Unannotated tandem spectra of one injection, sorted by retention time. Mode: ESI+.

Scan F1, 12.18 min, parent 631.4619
158.963 [47]
200.977 [10]
226.950 [100]
362.928 [48]
430.911 [98]
569.351 [11]
628.402 [11]
629.386 [11]
629.465 [18]
629.566 [13]

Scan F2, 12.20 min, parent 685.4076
114.150 [35]
226.953 [61]
242.925 [45]
269.260 [37]
362.926 [100]
430.918 [40]
496.254 [38]
666.760 [38]
683.648 [35]
683.721 [41]

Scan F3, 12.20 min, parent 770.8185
158.964 [29]
226.952 [100]
362.929 [41]
430.915 [38]
498.901 [34]
499.903 [20]
566.891 [22]
634.875 [26]
700.671 [12]
703.501 [13]

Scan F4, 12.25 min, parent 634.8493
156.989 [11]
158.963 [42]
226.952 [100]
362.927 [77]
430.916 [71]
431.911 [13]
498.904 [13]
566.895 [25]
594.471 [11]
632.505 [14]

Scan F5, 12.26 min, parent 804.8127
146.118 [47]
226.952 [100]
294.939 [18]
362.927 [35]
402.935 [13]
430.917 [32]
498.899 [34]
566.883 [26]
634.873 [21]
801.564 [12]

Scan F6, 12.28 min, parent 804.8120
146.119 [32]
158.968 [25]
226.954 [100]
294.939 [20]
302.992 [14]
362.929 [12]
430.917 [27]
498.910 [21]
566.895 [20]
634.880 [21]

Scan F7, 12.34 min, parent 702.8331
158.964 [16]
226.952 [76]
294.938 [12]
362.925 [35]
430.915 [100]
498.900 [39]
566.888 [30]
567.904 [6]
591.388 [7]
663.454 [9]

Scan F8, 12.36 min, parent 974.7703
158.963 [20]
226.953 [100]
362.926 [62]
430.914 [40]
634.870 [23]
702.864 [29]
703.866 [16]
770.853 [46]
838.839 [21]
971.689 [19]

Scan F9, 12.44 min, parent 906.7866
226.952 [100]
294.939 [38]
362.927 [28]
498.897 [32]
566.883 [28]
625.259 [31]
634.873 [43]
702.861 [34]
903.554 [61]
904.560 [35]

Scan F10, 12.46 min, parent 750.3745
226.953 [4]
653.319 [2]
693.348 [4]
694.348 [3]
695.343 [3]
709.380 [100]
710.384 [45]
711.380 [60]
712.382 [18]
713.388 [6]

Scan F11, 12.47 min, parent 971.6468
158.963 [12]
226.952 [100]
294.934 [17]
362.924 [41]
430.916 [31]
566.890 [17]
634.891 [19]
702.859 [13]
770.852 [29]
838.848 [22]

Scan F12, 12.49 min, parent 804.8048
146.118 [31]
158.965 [13]
226.953 [100]
294.938 [22]
362.924 [15]
363.924 [12]
430.918 [16]
498.903 [15]
566.892 [28]
702.864 [14]

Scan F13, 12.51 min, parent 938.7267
68.881 [11]
158.961 [22]
226.952 [100]
294.934 [16]
362.926 [29]
430.916 [18]
448.887 [11]
498.900 [14]
634.877 [12]
702.866 [20]

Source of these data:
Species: Cyanobacteria
Mass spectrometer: maXis
Preparation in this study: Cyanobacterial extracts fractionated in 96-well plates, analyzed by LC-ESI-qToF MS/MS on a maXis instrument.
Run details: method: LC-ESI-qToF MS/MS, maXis
Title: Cyanobacteria
